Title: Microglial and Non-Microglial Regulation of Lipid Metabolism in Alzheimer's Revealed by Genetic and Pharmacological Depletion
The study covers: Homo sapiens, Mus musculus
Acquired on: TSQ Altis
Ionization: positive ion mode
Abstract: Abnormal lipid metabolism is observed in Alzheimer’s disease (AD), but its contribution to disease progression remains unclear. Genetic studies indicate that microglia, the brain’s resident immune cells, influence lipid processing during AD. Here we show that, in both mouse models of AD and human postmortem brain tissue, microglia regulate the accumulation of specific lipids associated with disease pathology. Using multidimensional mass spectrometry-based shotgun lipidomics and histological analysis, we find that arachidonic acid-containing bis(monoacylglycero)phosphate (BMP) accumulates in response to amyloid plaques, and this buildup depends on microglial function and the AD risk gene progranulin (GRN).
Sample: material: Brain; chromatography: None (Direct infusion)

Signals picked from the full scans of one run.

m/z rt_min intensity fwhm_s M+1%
595.7 0.05 3.9e5 7 -
551.1 0.08 3.6e5 9 -
617.2 0.10 4.1e5 7 -
613.7 0.11 3.9e5 9 -
576.8 0.11 3.7e5 5 -
584.7 0.12 3.6e5 6 -
572.1 0.13 3.5e5 3 -
575.5 0.23 6.5e5 4 -
529.5 0.23 3.6e5 3 -
512.7 0.26 4.0e5 3 -
592.8 0.30 3.5e5 6 -
729.5 0.33 3.8e5 13 -
691.4 0.33 3.8e5 25 -
603.5 0.34 4.2e5 12 -
556.2 0.35 4.1e5 15 -
831.8 0.37 3.6e5 4 -
580.4 0.38 3.7e5 4 -
515.2 0.38 3.6e5 7 -
517.0 0.38 4.2e5 9 -
642.6 0.39 3.5e5 18 -
558.8 0.40 4.4e5 11 -
633.0 0.40 3.6e5 6 -
839.7 0.42 5.0e5 8 -
573.8 0.42 3.5e5 5 -
959.5 0.42 3.5e5 3 -
567.8 0.43 4.6e5 7 -
744.6 0.43 7.5e5 7 -
576.6 0.43 3.8e5 11 -
553.7 0.43 3.8e5 10 -
542.9 0.44 5.3e5 2 -
532.8 0.44 3.8e5 6 -
542.0 0.44 3.6e5 17 -
726.1 0.45 5.4e5 8 -
609.8 0.45 3.6e5 3 -
587.9 0.46 6.2e5 3 -
587.2 0.46 5.2e5 16 -
746.7 0.46 5.0e5 3 -
590.8 0.46 3.7e5 3 -
510.7 0.46 3.6e5 9 -
641.6 0.46 3.5e5 6 -
667.1 0.46 3.5e5 8 -
513.0 0.46 3.5e5 3 -
560.5 0.47 4.9e5 4 -
600.6 0.47 3.6e5 7 -
748.0 0.48 5.0e5 3 70
937.0 0.48 4.4e5 6 -
851.9 0.48 4.4e5 3 -
923.7 0.48 3.5e5 11 65
686.0 0.48 3.5e5 9 -
618.4 0.49 7.8e5 6 -
617.2 0.49 5.4e5 20 -
990.4 0.49 4.3e5 10 -
902.2 0.49 4.0e5 5 -
897.7 0.49 4.0e5 5 -
928.4 0.49 3.8e5 3 -
961.5 0.49 3.8e5 18 -
716.0 0.49 3.8e5 15 -
901.2 0.49 3.7e5 4 -
989.8 0.49 3.6e5 5 -
879.2 0.49 3.5e5 3 -
663.0 0.49 3.5e5 14 -
721.5 0.49 4.6e5 15 -
745.6 0.49 4.3e5 12 -
932.4 0.49 4.1e5 12 -
657.7 0.49 4.1e5 19 -
591.2 0.49 4.1e5 3 -
541.3 0.49 4.0e5 26 -
506.2 0.49 4.0e5 18 -
627.1 0.49 3.8e5 24 -
888.4 0.49 3.7e5 8 -
958.5 0.49 3.6e5 16 -
626.2 0.49 3.5e5 8 -
704.2 0.50 8.0e5 3 -
705.4 0.50 6.9e5 8 -
763.2 0.50 5.7e5 6 -
854.2 0.50 4.6e5 6 86
613.0 0.50 4.3e5 11 -
898.4 0.50 3.8e5 6 -
709.2 0.50 3.6e5 5 -
628.9 0.50 3.5e5 7 -
631.5 0.51 1.2e6 2 -
831.2 0.51 4.8e5 5 -
594.2 0.51 4.5e5 18 -
778.9 0.51 4.3e5 7 -
651.7 0.51 4.1e5 5 -
648.6 0.51 4.0e5 11 -
539.3 0.51 3.9e5 14 -
744.8 0.51 3.7e5 4 -
638.2 0.51 3.5e5 11 -
618.9 0.51 3.5e5 9 63
569.1 0.52 6.7e5 7 -
568.4 0.52 5.6e5 14 -
573.1 0.52 5.3e5 5 -
712.2 0.52 5.1e5 8 -
733.8 0.52 4.4e5 3 -
941.7 0.52 4.4e5 4 90
571.2 0.52 4.1e5 16 -
940.9 0.52 4.0e5 9 -
606.5 0.52 3.7e5 6 -
603.2 0.52 3.7e5 12 -
689.1 0.52 3.6e5 5 -
719.9 0.52 3.6e5 16 -
668.5 0.52 3.6e5 5 -
803.7 0.53 5.7e5 6 -
747.1 0.53 5.4e5 12 -
566.2 0.53 5.0e5 18 -
607.5 0.53 5.0e5 5 -
630.8 0.53 5.0e5 11 -
661.2 0.53 4.2e5 7 -
508.4 0.53 4.1e5 5 -
506.9 0.53 3.8e5 8 -
863.2 0.53 3.7e5 12 -
921.4 0.53 3.6e5 283 -
699.1 0.53 3.5e5 12 -
965.1 0.53 3.5e5 6 -
685.4 0.54 5.9e5 4 -
669.0 0.54 4.5e5 7 -
592.2 0.54 4.1e5 12 -
862.6 0.54 3.8e5 19 -
948.5 0.54 3.8e5 9 89
973.6 0.54 3.8e5 14 79
902.8 0.54 3.7e5 7 -
853.2 0.54 3.6e5 5 -
532.0 0.54 6.1e5 16 -
533.1 0.54 6.0e5 26 -
809.2 0.54 4.7e5 2 -
865.6 0.54 3.8e5 21 -
881.4 0.54 3.7e5 10 -
516.0 0.54 3.6e5 8 -
858.7 0.54 3.6e5 11 -
980.4 0.54 3.5e5 11 92
577.9 0.54 3.5e5 9 -
621.4 0.55 6.1e5 3 56
711.3 0.55 5.5e5 13 -
620.5 0.55 5.0e5 6 -
825.6 0.55 4.1e5 15 -
909.6 0.55 4.0e5 15 -
515.2 0.55 3.8e5 35 -
961.9 0.55 3.6e5 16 -
579.7 0.56 5.2e5 8 -
562.7 0.56 5.0e5 8 -
597.5 0.56 4.5e5 16 -
645.2 0.56 4.2e5 39 -
579.1 0.56 4.2e5 9 -
581.9 0.56 4.0e5 7 -
709.5 0.56 3.9e5 3 -
660.8 0.56 3.9e5 15 -
665.8 0.56 3.8e5 8 -
647.2 0.56 3.8e5 6 -
832.0 0.56 3.8e5 7 -
639.3 0.56 3.7e5 13 -
563.8 0.56 3.7e5 6 -
892.1 0.56 3.7e5 18 -
880.5 0.56 3.6e5 22 -
922.4 0.57 4.6e5 20 -
704.9 0.57 4.0e5 2 -
713.8 0.57 3.8e5 28 -
957.9 0.57 3.6e5 13 -
655.5 0.58 6.3e5 7 66
834.1 0.58 4.9e5 6 -
613.2 0.58 4.8e5 12 -
710.1 0.58 4.5e5 14 -
605.5 0.58 3.8e5 8 -
659.5 0.58 3.8e5 281 -
688.7 0.58 3.7e5 6 -
660.4 0.59 5.8e5 6 -
659.0 0.59 5.5e5 9 -
891.7 0.59 5.2e5 4 -
550.8 0.59 5.1e5 20 -
662.5 0.59 4.9e5 11 -
706.5 0.59 4.4e5 276 -
828.1 0.59 4.0e5 6 -
614.4 0.59 3.9e5 31 -
927.5 0.59 3.6e5 10 -
625.1 0.59 3.6e5 5 -
501.2 0.59 5.6e5 36 -
589.4 0.59 5.3e5 16 -
654.8 0.59 4.0e5 23 -
845.9 0.59 4.0e5 7 -
588.3 0.59 3.9e5 8 -
551.8 0.59 3.6e5 7 -
970.5 0.59 3.6e5 22 -
691.1 0.59 3.5e5 17 -
734.7 0.60 4.4e5 3 -
852.9 0.60 4.2e5 8 -
535.1 0.60 4.1e5 18 -
917.6 0.60 3.6e5 17 -
953.4 0.60 3.5e5 22 -
599.5 0.60 3.5e5 8 -
633.0 0.61 8.5e5 4 -
777.5 0.61 7.5e5 14 -
633.4 0.61 6.9e5 4 -
634.9 0.61 6.1e5 13 -
595.2 0.61 5.9e5 16 -
821.7 0.61 5.1e5 14 -
802.1 0.61 4.8e5 3 -
974.0 0.61 4.8e5 15 -
589.1 0.61 4.5e5 18 -
870.6 0.61 4.3e5 24 -
631.9 0.61 4.2e5 7 -
622.9 0.61 4.2e5 20 -
868.7 0.61 4.0e5 4 -
984.1 0.61 4.0e5 7 -
847.6 0.61 3.9e5 7 -
972.4 0.61 3.8e5 26 -
638.7 0.61 3.7e5 11 -
607.9 0.61 3.7e5 8 -
602.0 0.61 3.7e5 5 -
650.4 0.61 3.7e5 12 -
929.0 0.61 3.7e5 5 -
995.3 0.61 3.6e5 3 -
728.0 0.61 3.5e5 12 -
753.1 0.62 7.6e5 4 -
843.9 0.62 5.9e5 6 -
820.4 0.62 5.3e5 7 -
536.1 0.62 4.0e5 11 -
519.4 0.62 4.0e5 9 -
596.1 0.62 3.9e5 24 -
684.3 0.62 3.6e5 14 -
640.7 0.62 3.6e5 23 -
886.7 0.62 3.6e5 12 -
718.9 0.62 3.6e5 8 -
750.7 0.62 3.6e5 4 -
936.4 0.62 3.5e5 19 -
718.4 0.63 6.5e5 6 -
730.8 0.63 5.6e5 4 -
830.4 0.63 4.9e5 11 -
824.9 0.63 4.8e5 5 -
545.4 0.63 4.7e5 8 -
721.1 0.63 4.3e5 7 -
934.5 0.63 3.6e5 18 -
624.7 0.63 3.5e5 10 -
525.2 0.64 1.2e6 12 -
733.6 0.64 4.4e5 5 -
651.5 0.64 4.4e5 6 -
951.6 0.64 4.3e5 14 -
527.2 0.64 3.8e5 6 -
642.3 0.64 3.8e5 280 -
619.3 0.64 3.7e5 7 -
863.3 0.64 3.6e5 5 -
804.8 0.64 6.2e5 7 -
858.5 0.64 5.6e5 269 -
836.4 0.64 5.0e5 19 -
586.2 0.64 4.3e5 25 -
707.1 0.64 4.2e5 16 -
572.2 0.64 4.2e5 17 -
910.5 0.64 3.8e5 18 -
687.9 0.64 3.6e5 6 -
948.7 0.64 3.5e5 271 -
712.5 0.65 4.3e5 8 -
717.2 0.65 4.3e5 3 -
862.4 0.65 3.8e5 21 -
838.1 0.65 3.7e5 3 -
959.7 0.65 3.6e5 14 -
895.5 0.66 5.2e5 5 -
897.3 0.66 4.4e5 17 91
594.6 0.66 4.3e5 17 -
709.4 0.66 3.6e5 10 -
622.1 0.67 3.6e5 6 -
631.1 0.68 8.9e5 3 -
723.7 0.68 8.0e5 7 -
629.8 0.68 7.8e5 5 -
539.3 0.68 4.4e5 25 -
628.9 0.68 4.2e5 7 -
575.4 0.69 1.1e6 4 -
576.2 0.69 9.8e5 2 59
848.4 0.69 7.5e5 5 -
772.5 0.69 6.3e5 15 -
830.7 0.69 5.9e5 13 -
524.9 0.69 5.7e5 5 -
512.0 0.69 5.4e5 23 -
986.7 0.69 4.1e5 11 -
951.0 0.69 4.0e5 12 -
578.0 0.69 3.6e5 5 -
640.0 0.69 3.5e5 14 -
749.6 0.69 4.7e5 16 -
592.5 0.69 4.0e5 6 -
873.5 0.69 3.7e5 21 -
698.1 0.69 3.6e5 3 -
608.3 0.70 6.3e5 11 -
899.5 0.70 6.1e5 22 -
601.4 0.70 3.9e5 5 -
877.5 0.70 3.8e5 32 -
943.2 0.70 3.5e5 7 -
809.5 0.71 8.2e5 13 73
708.6 0.71 4.6e5 16 -
633.0 0.71 4.4e5 7 -
910.1 0.71 4.4e5 262 -
959.4 0.71 4.3e5 5 -
904.5 0.71 4.0e5 12 -
553.6 0.71 3.9e5 6 -
861.5 0.71 3.7e5 275 -
952.5 0.71 3.7e5 23 85
585.6 0.71 3.5e5 17 -
687.5 0.72 6.0e5 8 -
686.7 0.72 6.0e5 9 -
688.4 0.72 4.6e5 5 -
532.4 0.72 4.6e5 4 -
516.2 0.72 4.6e5 34 -
717.6 0.72 4.5e5 26 -
857.0 0.72 4.1e5 16 -
632.0 0.72 3.7e5 7 -
514.8 0.72 3.7e5 3 -
729.1 0.72 3.6e5 12 -
929.7 0.73 2.5e6 3 -
572.3 0.73 1.0e6 3 -
573.4 0.73 9.7e5 7 -
928.7 0.73 8.6e5 6 -
571.0 0.73 6.2e5 3 -
733.8 0.73 5.9e5 9 -
704.5 0.73 5.5e5 20 -
636.2 0.73 4.8e5 5 -
847.4 0.73 4.5e5 6 -
637.4 0.73 4.4e5 2 -
891.6 0.73 4.2e5 12 -
934.8 0.73 4.0e5 17 -
858.8 0.73 3.9e5 12 -
568.2 0.73 3.6e5 6 -
512.3 0.74 5.3e5 11 -
507.1 0.74 4.4e5 12 -
629.4 0.74 4.3e5 4 -
549.9 0.74 4.1e5 11 -
883.4 0.74 3.8e5 13 -
936.8 0.74 3.5e5 11 -
505.1 0.74 5.2e5 18 -
576.4 0.74 4.6e5 4 -
710.1 0.74 4.5e5 4 -
572.7 0.74 4.2e5 9 -
707.6 0.74 4.0e5 15 -
581.8 0.74 3.9e5 11 -
634.2 0.74 3.8e5 279 -
938.4 0.74 3.7e5 8 -
860.6 0.74 3.7e5 21 -
619.0 0.74 3.6e5 13 -
646.4 0.74 3.6e5 29 -
692.2 0.75 6.3e5 4 -
752.1 0.75 6.0e5 9 -
517.2 0.75 5.3e5 20 -
699.0 0.75 4.8e5 4 -
528.9 0.75 4.6e5 6 -
647.6 0.75 3.9e5 11 -
677.6 0.75 3.8e5 260 -
919.1 0.75 3.6e5 15 89
593.6 0.76 4.8e5 8 -
731.7 0.76 4.7e5 9 -
613.0 0.76 4.7e5 9 -
880.5 0.76 4.6e5 280 87
590.3 0.76 3.9e5 15 -
670.4 0.77 5.9e5 277 -
597.0 0.77 5.2e5 22 -
879.8 0.77 3.7e5 265 -
664.9 0.77 3.6e5 15 -
746.6 0.78 9.4e5 13 -
747.9 0.78 6.1e5 3 -
595.2 0.78 5.0e5 3 -
555.2 0.78 4.8e5 36 -
932.7 0.78 4.0e5 262 -
747.1 0.78 4.0e5 11 -
937.5 0.78 3.9e5 270 -
566.4 0.78 3.7e5 10 -
949.7 0.78 3.5e5 264 81
895.3 0.78 3.5e5 5 -
869.8 0.79 7.0e5 5 -
827.3 0.79 4.6e5 11 -
617.7 0.79 4.4e5 9 -
871.9 0.79 4.4e5 6 84
712.0 0.79 4.4e5 7 -
698.3 0.79 4.2e5 297 -
641.5 0.79 4.0e5 5 -
661.4 0.79 4.0e5 264 -
658.3 0.79 4.0e5 18 -
625.0 0.79 3.7e5 10 -
912.6 0.79 3.7e5 26 -
642.9 0.79 3.6e5 10 -
869.5 0.79 6.0e5 9 -
763.7 0.79 5.4e5 6 -
867.9 0.79 5.2e5 15 -
517.5 0.79 5.2e5 4 -
502.3 0.79 5.1e5 27 -
824.1 0.79 4.9e5 8 -
657.3 0.79 4.7e5 27 -
505.4 0.79 4.5e5 9 -
707.9 0.79 4.1e5 6 -
757.0 0.79 3.9e5 5 -
730.1 0.79 3.8e5 3 -
596.6 0.79 3.7e5 3 -
560.2 0.79 3.7e5 13 -
578.8 0.79 3.7e5 9 -
863.9 0.79 3.6e5 2 -
931.6 0.79 3.6e5 5 -
877.8 0.79 3.5e5 5 -
802.1 0.80 4.4e5 9 -
809.9 0.80 4.3e5 5 -
587.4 0.80 4.3e5 6 -
967.1 0.80 3.8e5 12 -
545.9 0.80 3.7e5 6 -
917.4 0.80 3.5e5 11 -
538.3 0.81 8.7e5 23 -
808.8 0.81 5.1e5 4 -
690.8 0.81 4.4e5 11 -
